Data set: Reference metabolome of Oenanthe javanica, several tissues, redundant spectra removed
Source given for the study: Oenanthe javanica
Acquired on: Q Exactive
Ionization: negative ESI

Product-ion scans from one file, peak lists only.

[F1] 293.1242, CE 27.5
| peak_mz | rel_int |
| :--- | :--- |
| 59.0125 | 42 |
| 71.0125 | 25 |
| 85.0281 | 8 |
| 85.0646 | 16 |
| 89.0231 | 26 |
| 101.0231 | 17 |
| 113.0234 | 9 |
| 113.0596 | 5 |
| 119.0338 | 10 |
| 131.0703 | 68 |
| 293.1241 | 100 |

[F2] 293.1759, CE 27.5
| peak_mz | rel_int |
| :--- | :--- |
| 71.0125 | 9 |
| 177.0914 | 5 |
| 192.1147 | 7 |
| 205.1229 | 7 |
| 220.1463 | 50 |
| 221.1540 | 100 |
| 222.1576 | 6 |
| 236.1049 | 71 |
| 237.1090 | 5 |
| 293.1762 | 8 |

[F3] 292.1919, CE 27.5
| peak_mz | rel_int |
| :--- | :--- |
| 156.1384 | 100 |
| 157.1419 | 5 |
| 200.1283 | 6 |
| 221.1542 | 7 |
| 236.1045 | 5 |

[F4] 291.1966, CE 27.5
| peak_mz | rel_int |
| :--- | :--- |
| 57.0333 | 1 |
| 70.1002 | 2 |
| 93.0696 | 1 |
| 97.0646 | 1 |
| 121.1011 | 14 |
| 123.0803 | 1 |
| 125.0962 | 6 |
| 185.1175 | 14 |
| 197.1174 | 3 |
| 209.1173 | 1 |
| 211.1337 | 2 |
| 247.2058 | 1 |
| 273.1857 | 1 |
| 291.1966 | 100 |

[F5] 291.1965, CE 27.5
| peak_mz | rel_int |
| :--- | :--- |
| 73.0282 | 58 |
| 291.1965 | 100 |

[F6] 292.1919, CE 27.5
| peak_mz | rel_int |
| :--- | :--- |
| 59.0125 | 5 |
| 156.1385 | 100 |
| 157.1417 | 5 |
| 200.1285 | 7 |
| 221.1540 | 6 |
| 236.1056 | 4 |

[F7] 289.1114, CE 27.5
| peak_mz | rel_int |
| :--- | :--- |
| 96.9589 | 100 |
| 289.1115 | 21 |

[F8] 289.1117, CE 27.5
| peak_mz | rel_int |
| :--- | :--- |
| 96.9589 | 100 |
| 289.1114 | 21 |

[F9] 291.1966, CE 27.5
| peak_mz | rel_int |
| :--- | :--- |
| 59.0124 | 1 |
| 148.0883 | 2 |
| 150.1040 | 1 |
| 163.1115 | 1 |
| 165.1276 | 21 |
| 166.1310 | 1 |
| 247.2063 | 10 |
| 248.2103 | 1 |
| 273.1858 | 6 |
| 291.1966 | 100 |

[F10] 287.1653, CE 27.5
| peak_mz | rel_int |
| :--- | :--- |
| 115.0540 | 5 |
| 117.0698 | 100 |
| 118.0731 | 4 |
| 125.0962 | 11 |
| 287.1651 | 68 |

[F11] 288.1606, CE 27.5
| peak_mz | rel_int |
| :--- | :--- |
| 93.0333 | 2 |
| 108.0443 | 5 |
| 109.0284 | 5 |
| 134.0237 | 39 |
| 135.0319 | 8 |
| 136.0394 | 40 |
| 137.0237 | 2 |
| 176.0343 | 5 |
| 288.1605 | 100 |

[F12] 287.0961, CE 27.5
| peak_mz | rel_int |
| :--- | :--- |
| 96.9589 | 100 |

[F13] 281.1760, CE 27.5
| peak_mz | rel_int |
| :--- | :--- |
| 59.0125 | 34 |
| 71.0126 | 8 |
| 111.0804 | 42 |
| 125.0962 | 14 |
| 127.0753 | 8 |
| 141.0910 | 5 |
| 143.0707 | 9 |
| 149.0963 | 5 |
| 153.0913 | 12 |
| 169.0862 | 100 |
| 183.1019 | 29 |
| 235.1692 | 10 |
| 263.1649 | 23 |
| 281.1756 | 53 |

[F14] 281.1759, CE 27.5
| peak_mz | rel_int |
| :--- | :--- |
| 59.0126 | 8 |
| 69.8992 | 8 |
| 111.0804 | 41 |
| 125.0961 | 11 |
| 141.0912 | 5 |
| 153.0912 | 5 |
| 169.0863 | 100 |
| 171.1017 | 5 |
| 183.1019 | 13 |
| 199.0970 | 6 |
| 219.1749 | 6 |
| 235.1689 | 7 |
| 263.1652 | 19 |
| 281.1756 | 38 |

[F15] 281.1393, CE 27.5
| peak_mz | rel_int |
| :--- | :--- |
| 57.0332 | 9 |
| 59.0125 | 23 |
| 119.0855 | 7 |
| 137.0962 | 45 |
| 177.1275 | 7 |
| 221.1178 | 7 |
| 239.1286 | 100 |
| 240.1316 | 6 |

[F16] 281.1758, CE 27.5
| peak_mz | rel_int |
| :--- | :--- |
| 59.0125 | 67 |
| 71.0489 | 30 |
| 97.0647 | 26 |
| 111.0803 | 42 |
| 125.0960 | 22 |
| 137.0962 | 26 |
| 143.0703 | 65 |
| 155.0704 | 31 |
| 169.0860 | 53 |
| 181.1226 | 100 |
| 195.1386 | 38 |
| 223.1335 | 80 |
| 263.1651 | 69 |
| 281.1756 | 79 |

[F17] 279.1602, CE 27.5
| peak_mz | rel_int |
| :--- | :--- |
| 59.0125 | 56 |
| 71.0125 | 10 |
| 83.0490 | 9 |
| 95.0489 | 19 |
| 97.0283 | 23 |
| 97.0646 | 26 |
| 135.0804 | 10 |
| 137.0964 | 14 |
| 163.1119 | 26 |
| 181.0861 | 9 |
| 181.1224 | 10 |
| 217.1592 | 100 |
| 261.1494 | 32 |
| 279.1601 | 36 |

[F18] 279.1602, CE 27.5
| peak_mz | rel_int |
| :--- | :--- |
| 59.0125 | 54 |
| 83.0490 | 12 |
| 95.0490 | 20 |
| 97.0283 | 23 |
| 97.0646 | 30 |
| 123.0441 | 10 |
| 135.0805 | 13 |
| 137.0960 | 18 |
| 139.0754 | 11 |
| 163.1120 | 36 |
| 181.1223 | 11 |
| 217.1592 | 100 |
| 261.1496 | 30 |
| 279.1605 | 23 |

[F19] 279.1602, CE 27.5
| peak_mz | rel_int |
| :--- | :--- |
| 59.0126 | 86 |
| 71.0123 | 61 |
| 83.0489 | 42 |
| 97.0647 | 32 |
| 123.0804 | 61 |
| 137.0961 | 28 |
| 153.0904 | 28 |
| 163.0755 | 37 |
| 163.1120 | 26 |
| 181.0855 | 45 |
| 181.1235 | 37 |
| 217.1595 | 96 |
| 235.1696 | 41 |
| 279.1604 | 100 |

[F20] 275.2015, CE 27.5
| peak_mz | rel_int |
| :--- | :--- |
| 59.0125 | 11 |
| 71.0122 | 2 |
| 85.0283 | 2 |
| 90.0588 | 1 |
| 118.0442 | 1 |
| 134.0362 | 2 |
| 147.0444 | 3 |
| 177.1639 | 3 |
| 197.1546 | 1 |
| 231.1758 | 1 |
| 231.2113 | 14 |
| 232.1058 | 1 |
| 275.2014 | 100 |

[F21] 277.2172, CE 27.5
| peak_mz | rel_int |
| :--- | :--- |
| 59.0125 | 4 |
| 71.0124 | 1 |
| 205.1595 | 1 |
| 233.2273 | 1 |
| 277.2171 | 100 |

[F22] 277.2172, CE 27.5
| peak_mz | rel_int |
| :--- | :--- |
| 59.0124 | 1 |
| 233.2275 | 1 |
| 277.2172 | 100 |

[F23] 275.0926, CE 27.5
| peak_mz | rel_int |
| :--- | :--- |
| 134.0365 | 6 |
| 159.0442 | 7 |
| 172.0520 | 12 |
| 173.0598 | 12 |
| 187.0404 | 7 |
| 187.0757 | 100 |
| 188.0791 | 6 |
| 201.0550 | 12 |
| 202.0628 | 22 |
| 213.0914 | 10 |
| 231.1021 | 34 |
| 275.0924 | 15 |

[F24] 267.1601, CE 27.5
| peak_mz | rel_int |
| :--- | :--- |
| 57.0333 | 4 |
| 59.0126 | 6 |
| 69.0332 | 8 |
| 71.0125 | 5 |
| 73.0281 | 3 |
| 85.0281 | 3 |
| 89.0231 | 3 |
| 99.0439 | 3 |
| 101.0233 | 5 |
| 113.0233 | 3 |
| 153.0914 | 11 |
| 179.1070 | 35 |
| 249.1493 | 5 |
| 267.1601 | 100 |

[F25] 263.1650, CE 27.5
| peak_mz | rel_int |
| :--- | :--- |
| 57.0333 | 3 |
| 59.0125 | 11 |
| 71.0126 | 2 |
| 83.0490 | 3 |
| 95.0489 | 5 |
| 111.0804 | 41 |
| 123.0803 | 2 |
| 137.0962 | 9 |
| 149.0961 | 12 |
| 165.1276 | 2 |
| 167.1067 | 5 |
| 219.1748 | 20 |
| 245.1535 | 3 |
| 263.1651 | 100 |

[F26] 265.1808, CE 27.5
| peak_mz | rel_int |
| :--- | :--- |
| 59.0125 | 20 |
| 71.0124 | 4 |
| 71.0490 | 12 |
| 163.1481 | 5 |
| 203.1799 | 14 |
| 207.1384 | 88 |
| 208.1421 | 7 |
| 247.1701 | 65 |
| 248.1740 | 8 |
| 265.1807 | 100 |

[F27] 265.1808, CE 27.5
| peak_mz | rel_int |
| :--- | :--- |
| 59.0125 | 6 |
| 97.0647 | 13 |
| 121.1012 | 53 |
| 122.1041 | 3 |
| 125.0596 | 4 |
| 143.0704 | 79 |
| 149.0961 | 5 |
| 157.0857 | 4 |
| 167.1071 | 23 |
| 195.1021 | 5 |
| 203.1797 | 10 |
| 247.1702 | 59 |
| 248.1732 | 5 |
| 265.1808 | 100 |

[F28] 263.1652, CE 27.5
| peak_mz | rel_int |
| :--- | :--- |
| 57.0333 | 3 |
| 59.0125 | 9 |
| 95.0490 | 9 |
| 97.0647 | 29 |
| 113.0959 | 3 |
| 121.1012 | 19 |
| 139.0754 | 3 |
| 147.0807 | 7 |
| 157.0861 | 12 |
| 165.1276 | 5 |
| 169.0864 | 4 |
| 219.1749 | 5 |
| 245.1537 | 3 |
| 263.1650 | 100 |

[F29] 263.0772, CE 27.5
| peak_mz | rel_int |
| :--- | :--- |
| 59.0125 | 100 |

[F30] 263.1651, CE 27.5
| peak_mz | rel_int |
| :--- | :--- |
| 59.0125 | 17 |
| 71.0489 | 84 |
| 97.0646 | 28 |
| 123.0804 | 5 |
| 135.1165 | 6 |
| 179.1064 | 4 |
| 191.1068 | 9 |
| 219.1747 | 13 |
| 263.1650 | 100 |

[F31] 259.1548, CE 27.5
| peak_mz | rel_int |
| :--- | :--- |
| 59.0124 | 10 |
| 69.0333 | 6 |
| 71.0862 | 4 |
| 71.0894 | 5 |
| 78.9576 | 8 |
| 83.0489 | 9 |
| 96.9584 | 6 |
| 135.0446 | 4 |
| 163.1113 | 6 |
| 194.0595 | 4 |
| 209.1177 | 100 |
| 210.1208 | 7 |
| 227.1282 | 8 |

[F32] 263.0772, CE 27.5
| peak_mz | rel_int |
| :--- | :--- |
| 59.0125 | 100 |

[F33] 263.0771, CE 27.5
| peak_mz | rel_int |
| :--- | :--- |
| 59.0125 | 100 |

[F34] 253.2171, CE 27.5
| peak_mz | rel_int |
| :--- | :--- |
| 59.0124 | 71 |
| 71.0124 | 29 |
| 89.0230 | 32 |
| 101.0234 | 28 |
| 134.8938 | 18 |
| 187.8564 | 19 |
| 253.2170 | 100 |

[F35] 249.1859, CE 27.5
| peak_mz | rel_int |
| :--- | :--- |
| 59.0125 | 5 |
| 71.0160 | 1 |
| 71.0193 | 1 |
| 139.8808 | 1 |
| 166.8135 | 1 |
| 177.1644 | 1 |
| 205.1951 | 2 |
| 231.1754 | 2 |
| 239.0816 | 1 |
| 249.1857 | 100 |

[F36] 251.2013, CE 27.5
| peak_mz | rel_int |
| :--- | :--- |
| 59.0125 | 2 |
| 71.0126 | 1 |
| 233.1912 | 1 |
| 251.2014 | 100 |

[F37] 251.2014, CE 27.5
| peak_mz | rel_int |
| :--- | :--- |
| 59.0125 | 2 |
| 71.0124 | 1 |
| 233.1905 | 1 |
| 251.2013 | 100 |

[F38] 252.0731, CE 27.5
| peak_mz | rel_int |
| :--- | :--- |
| 59.0125 | 8 |
| 71.0126 | 4 |
| 79.9561 | 100 |
| 188.1106 | 9 |
| 252.0731 | 36 |

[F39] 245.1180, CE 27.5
| peak_mz | rel_int |
| :--- | :--- |
| 117.0335 | 25 |
| 119.0492 | 100 |
| 120.0526 | 6 |
| 121.0284 | 7 |
| 145.0285 | 44 |
| 163.0392 | 50 |
| 245.1181 | 88 |

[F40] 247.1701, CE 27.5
| peak_mz | rel_int |
| :--- | :--- |
| 71.0125 | 1 |
| 184.0010 | 1 |
| 247.1700 | 100 |

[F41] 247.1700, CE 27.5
| peak_mz | rel_int |
| :--- | :--- |
| 59.0125 | 22 |
| 69.9956 | 4 |
| 71.0125 | 9 |
| 83.0488 | 1 |
| 103.0389 | 2 |
| 111.0803 | 1 |
| 121.1013 | 2 |
| 149.1324 | 10 |
| 175.1483 | 3 |
| 203.0707 | 2 |
| 203.1798 | 26 |
| 204.1840 | 2 |
| 229.1595 | 2 |
| 247.1701 | 100 |

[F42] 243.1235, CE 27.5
| peak_mz | rel_int |
| :--- | :--- |
| 71.0489 | 3 |
| 97.0284 | 4 |
| 99.0076 | 18 |
| 125.0962 | 6 |
| 163.1120 | 6 |
| 181.1225 | 16 |
| 199.1333 | 17 |
| 207.1020 | 34 |
| 225.1126 | 64 |
| 226.1160 | 6 |
| 243.1234 | 100 |

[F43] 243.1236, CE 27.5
| peak_mz | rel_int |
| :--- | :--- |
| 71.0488 | 5 |
| 97.0283 | 9 |
| 99.0076 | 28 |
| 125.0959 | 8 |
| 142.0261 | 4 |
| 163.1118 | 12 |
| 181.1225 | 33 |
| 199.1332 | 23 |
| 207.1020 | 66 |
| 225.1127 | 100 |
| 226.1160 | 9 |
| 243.1235 | 88 |

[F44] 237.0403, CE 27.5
| peak_mz | rel_int |
| :--- | :--- |
| 71.0126 | 22 |
| 115.0026 | 9 |
| 121.0285 | 100 |
| 122.0319 | 6 |

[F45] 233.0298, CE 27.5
| peak_mz | rel_int |
| :--- | :--- |
| 59.0125 | 100 |
| 67.0175 | 7 |
| 71.0126 | 25 |
| 83.0125 | 7 |
| 85.0280 | 6 |
| 87.0075 | 7 |
| 93.0332 | 19 |
| 96.9686 | 5 |
| 99.0073 | 5 |
| 111.0077 | 8 |
| 111.0440 | 6 |
| 129.0182 | 11 |
| 173.0442 | 22 |
| 214.9648 | 7 |

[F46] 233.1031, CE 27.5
| peak_mz | rel_int |
| :--- | :--- |
| 59.0125 | 5 |
| 74.9894 | 9 |
| 134.9929 | 9 |
| 149.0087 | 75 |
| 150.0083 | 5 |
| 217.0716 | 100 |
| 218.0728 | 13 |
| 233.1030 | 99 |

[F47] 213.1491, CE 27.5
| peak_mz | rel_int |
| :--- | :--- |
| 59.0125 | 100 |
| 213.1489 | 24 |

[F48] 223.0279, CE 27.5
| peak_mz | rel_int |
| :--- | :--- |
| 59.0125 | 1 |
| 59.9660 | 1 |
| 61.9870 | 1 |
| 70.0952 | 1 |
| 74.9894 | 15 |
| 75.9608 | 1 |
| 93.0001 | 9 |
| 149.0086 | 12 |
| 150.0082 | 1 |
| 150.9881 | 1 |
| 206.9964 | 5 |
| 207.9963 | 1 |
| 223.0277 | 100 |

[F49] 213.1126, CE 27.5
| peak_mz | rel_int |
| :--- | :--- |
| 151.1119 | 12 |
| 169.1226 | 100 |
| 170.1260 | 7 |
| 213.1125 | 18 |

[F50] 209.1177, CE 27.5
| peak_mz | rel_int |
| :--- | :--- |
| 59.0125 | 100 |
| 121.0285 | 7 |
| 165.1275 | 5 |
| 209.1177 | 14 |

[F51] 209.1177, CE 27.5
| peak_mz | rel_int |
| :--- | :--- |
| 59.0125 | 4 |
| 61.9870 | 7 |
| 94.0286 | 7 |
| 121.0284 | 78 |
| 122.0312 | 4 |
| 124.0393 | 20 |
| 179.0344 | 4 |
| 209.1177 | 100 |

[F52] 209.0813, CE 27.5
| peak_mz | rel_int |
| :--- | :--- |
| 105.0335 | 4 |
| 121.0285 | 14 |
| 151.0392 | 9 |
| 161.0235 | 28 |
| 179.0342 | 100 |
| 180.0375 | 6 |
| 194.0578 | 58 |
| 195.0612 | 5 |
| 209.0815 | 14 |

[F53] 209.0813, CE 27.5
| peak_mz | rel_int |
| :--- | :--- |
| 105.0334 | 4 |
| 121.0285 | 21 |
| 151.0392 | 10 |
| 161.0235 | 27 |
| 179.0342 | 100 |
| 180.0374 | 7 |
| 194.0578 | 58 |
| 195.0612 | 5 |
| 209.0817 | 14 |

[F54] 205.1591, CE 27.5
| peak_mz | rel_int |
| :--- | :--- |
| 189.1276 | 2 |
| 205.1591 | 100 |

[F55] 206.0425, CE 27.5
| peak_mz | rel_int |
| :--- | :--- |
| 59.0125 | 39 |
| 71.0125 | 29 |
| 72.9918 | 55 |
| 73.0282 | 26 |
| 85.0282 | 20 |
| 87.0075 | 44 |
| 113.0233 | 41 |
| 115.0025 | 21 |
| 130.9975 | 100 |
| 133.0133 | 20 |
| 144.0058 | 25 |
| 145.0132 | 62 |
| 157.0134 | 27 |
| 206.0423 | 31 |

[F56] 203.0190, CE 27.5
| peak_mz | rel_int |
| :--- | :--- |
| 59.0124 | 5 |
| 69.0333 | 84 |
| 71.0125 | 52 |
| 72.9917 | 9 |
| 75.0075 | 6 |
| 79.0175 | 6 |
| 85.0281 | 8 |
| 87.0076 | 13 |
| 95.0127 | 10 |
| 97.0283 | 100 |
| 115.0025 | 11 |
| 123.0077 | 6 |
| 141.0183 | 28 |
| 203.0190 | 99 |

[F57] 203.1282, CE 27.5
| peak_mz | rel_int |
| :--- | :--- |
| 127.1118 | 16 |
| 155.1068 | 9 |
| 157.1225 | 58 |
| 158.1257 | 4 |
| 203.1282 | 100 |

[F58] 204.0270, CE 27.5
| peak_mz | rel_int |
| :--- | :--- |
| 59.0125 | 51 |
| 71.0125 | 74 |
| 72.9918 | 46 |
| 75.0074 | 35 |
| 87.0074 | 45 |
| 99.0076 | 32 |
| 111.0076 | 14 |
| 115.0025 | 100 |
| 117.0182 | 15 |
| 127.0026 | 13 |
| 142.9975 | 23 |
| 145.0132 | 22 |
| 154.9976 | 16 |
| 204.0267 | 13 |

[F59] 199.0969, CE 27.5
| peak_mz | rel_int |
| :--- | :--- |
| 137.0961 | 9 |
| 155.1068 | 100 |
| 156.1101 | 7 |
| 199.0968 | 6 |

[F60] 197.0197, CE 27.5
| peak_mz | rel_int |
| :--- | :--- |
| 95.0129 | 2 |
| 109.0284 | 14 |
| 121.0281 | 2 |
| 123.0077 | 6 |
| 137.0234 | 22 |
| 140.0341 | 4 |
| 150.0188 | 3 |
| 160.8413 | 3 |
| 162.8383 | 10 |
| 166.9986 | 4 |
| 167.0214 | 10 |
| 180.0169 | 14 |
| 182.0211 | 9 |
| 197.0197 | 100 |
